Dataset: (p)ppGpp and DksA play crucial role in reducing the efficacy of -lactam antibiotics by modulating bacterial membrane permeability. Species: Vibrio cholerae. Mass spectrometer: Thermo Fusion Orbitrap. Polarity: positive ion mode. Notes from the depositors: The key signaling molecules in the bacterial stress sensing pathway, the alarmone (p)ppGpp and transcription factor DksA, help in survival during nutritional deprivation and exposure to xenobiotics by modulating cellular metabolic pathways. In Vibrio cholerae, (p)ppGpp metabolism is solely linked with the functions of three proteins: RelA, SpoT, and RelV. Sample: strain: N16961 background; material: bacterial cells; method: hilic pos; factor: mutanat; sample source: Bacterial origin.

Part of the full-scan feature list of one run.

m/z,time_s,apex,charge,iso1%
131.0340,364,1.5e4,-,-
313.0910,364,1.3e4,-,-
192.1595,364,1.3e4,-,-
195.1208,364,1.2e4,-,-
282.1184,364,1.1e4,-,-
712.2440,364,1.0e4,-,-
266.1236,364,9.7e3,-,-
344.1819,364,9.3e3,-,-
200.1757,366,4.5e4,-,-
605.0183,366,4.0e4,-,-
405.0095,366,3.6e4,-,-
287.0640,366,3.3e4,-,-
212.8423,366,3.2e4,-,-
691.1021,366,2.7e4,-,-
231.0974,366,2.6e4,-,-
310.8098,366,2.4e4,-,-
187.1077,366,2.0e4,-,-
422.0362,366,1.6e4,-,-
158.9125,366,1.5e4,-,-
576.0740,366,1.3e4,-,-
322.0901,366,1.3e4,-,-
148.0376,366,1.2e4,-,-
196.8684,366,1.1e4,-,-
177.0870,366,1.0e4,-,-
176.8845,366,9.5e3,-,-
495.0679,366,8.1e3,-,-
145.1336,366,7.1e3,-,-
339.2391,368,5.5e4,1,17
689.1216,368,5.5e4,1,22
243.1088,368,4.2e4,-,-
672.1790,368,3.5e4,1,28
483.9937,368,2.9e4,-,-
74.0602,368,1.8e4,-,-
521.9496,368,1.7e4,-,-
315.1088,368,1.6e4,-,-
472.0963,368,1.6e4,-,-
157.0608,368,1.4e4,-,-
159.0764,368,1.3e4,-,-
238.1286,368,1.3e4,-,-
568.1379,368,1.3e4,-,-
